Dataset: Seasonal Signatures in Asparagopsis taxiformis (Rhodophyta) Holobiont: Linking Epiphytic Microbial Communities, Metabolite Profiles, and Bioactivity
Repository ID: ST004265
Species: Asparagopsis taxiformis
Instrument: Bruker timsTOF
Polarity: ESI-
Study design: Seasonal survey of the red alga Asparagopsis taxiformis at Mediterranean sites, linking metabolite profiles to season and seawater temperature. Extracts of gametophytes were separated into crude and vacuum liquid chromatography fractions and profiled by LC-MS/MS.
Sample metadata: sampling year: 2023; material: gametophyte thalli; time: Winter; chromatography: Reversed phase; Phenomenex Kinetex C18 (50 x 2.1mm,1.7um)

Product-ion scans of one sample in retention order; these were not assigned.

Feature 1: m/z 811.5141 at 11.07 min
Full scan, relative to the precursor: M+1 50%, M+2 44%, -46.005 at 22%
126.9058 = 100
161.1024 = 16
331.2874 = 14
811.5190 = 84

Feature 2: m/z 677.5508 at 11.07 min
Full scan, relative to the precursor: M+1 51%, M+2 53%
126.9057 = 100

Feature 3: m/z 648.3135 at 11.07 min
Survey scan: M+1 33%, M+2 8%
312.2950 = 100

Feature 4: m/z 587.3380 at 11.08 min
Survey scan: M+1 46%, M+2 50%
112.9860 = 38
255.2352 = 63
531.1746 = 25
533.3351 = 22
533.3542 = 100
534.3577 = 48
535.3531 = 26

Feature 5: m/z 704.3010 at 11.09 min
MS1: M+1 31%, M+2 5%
301.2197 = 7
312.2901 = 59
313.2820 = 11
313.2944 = 14
314.2993 = 6
641.5765 = 20
642.5764 = 100
643.5696 = 30
644.5759 = 14

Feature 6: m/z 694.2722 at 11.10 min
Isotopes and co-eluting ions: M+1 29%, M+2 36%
126.9042 = 100
172.8473 = 90
218.8288 = 98
677.4364 = 95

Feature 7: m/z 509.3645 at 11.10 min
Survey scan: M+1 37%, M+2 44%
163.0764 = 95
269.2197 = 88
289.1654 = 100

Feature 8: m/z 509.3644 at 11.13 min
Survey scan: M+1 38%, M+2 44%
509.2556 = 100

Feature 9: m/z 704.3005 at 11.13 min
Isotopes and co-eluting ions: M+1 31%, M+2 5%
300.2567 = 7
312.2906 = 100
313.2919 = 23
641.5737 = 25
642.5784 = 95
643.5760 = 39

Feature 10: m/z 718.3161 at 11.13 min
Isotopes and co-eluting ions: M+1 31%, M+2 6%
312.2914 = 100
313.2948 = 20

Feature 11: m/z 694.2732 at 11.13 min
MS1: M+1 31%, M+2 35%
126.9048 = 99
172.8401 = 100
514.3338 = 57
596.3940 = 79

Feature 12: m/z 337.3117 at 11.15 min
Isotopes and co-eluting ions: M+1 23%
337.3115 = 100
